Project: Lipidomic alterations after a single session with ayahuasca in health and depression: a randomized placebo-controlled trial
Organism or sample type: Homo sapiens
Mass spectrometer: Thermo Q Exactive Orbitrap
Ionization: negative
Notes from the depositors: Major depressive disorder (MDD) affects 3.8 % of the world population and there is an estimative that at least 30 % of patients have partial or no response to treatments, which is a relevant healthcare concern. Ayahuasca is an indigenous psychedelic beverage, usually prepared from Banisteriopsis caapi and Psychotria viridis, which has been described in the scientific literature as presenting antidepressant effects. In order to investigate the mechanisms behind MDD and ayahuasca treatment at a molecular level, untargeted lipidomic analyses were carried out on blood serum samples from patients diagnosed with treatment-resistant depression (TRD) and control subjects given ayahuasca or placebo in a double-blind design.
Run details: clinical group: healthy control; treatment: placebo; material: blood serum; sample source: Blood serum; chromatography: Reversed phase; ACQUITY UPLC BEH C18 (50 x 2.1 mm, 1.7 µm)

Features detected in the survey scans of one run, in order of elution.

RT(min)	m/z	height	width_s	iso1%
9.46	141.0110	2.7e5	7	-
9.46	148.9701	1.9e5	6	-
9.46	390.9140	1.7e5	16	-
9.46	866.5831	1.6e5	14	-
9.46	375.2028	1.4e5	14	-
9.46	270.2523	1.4e5	11	-
9.46	473.2797	9.8e4	8	-
9.47	345.1554	1.7e5	18	-
9.47	449.0984	1.6e5	9	-
9.47	678.2644	9.6e4	4	-
9.48	257.1031	1.7e5	38	-
9.48	156.9809	1.2e5	9	-
9.50	532.9816	1.6e5	27	-
9.50	327.2542	1.5e5	8	-
9.50	623.5622	1.5e5	10	-
9.50	229.0447	1.5e5	15	-
9.50	162.0196	1.3e5	18	-
9.50	213.1135	1.3e5	4	-
9.50	489.2682	1.2e5	7	-
9.50	299.1861	1.2e5	5	-
9.51	194.9281	1.4e5	6	-
9.52	225.1132	1.7e5	11	-
9.52	619.3261	1.5e5	6	-
9.52	503.2862	1.2e5	8	-
9.52	405.2130	1.1e5	7	-
9.53	229.1442	1.7e5	6	-
9.53	490.8728	1.4e5	6	-
9.53	371.2076	1.3e5	7	-
9.53	378.0590	1.3e5	8	-
9.54	920.6323	2.7e5	6	-
9.54	359.2075	1.4e5	17	-
9.54	301.0778	1.3e5	15	-
9.54	293.8912	1.3e5	8	-
9.54	516.9350	1.1e5	14	-
9.56	285.2708	1.7e5	5	-
9.56	535.3860	1.5e5	10	-
9.56	287.9115	1.5e5	19	-
9.56	597.3490	1.5e5	11	-
9.56	311.9016	1.4e5	12	-
9.56	245.1029	1.4e5	9	-
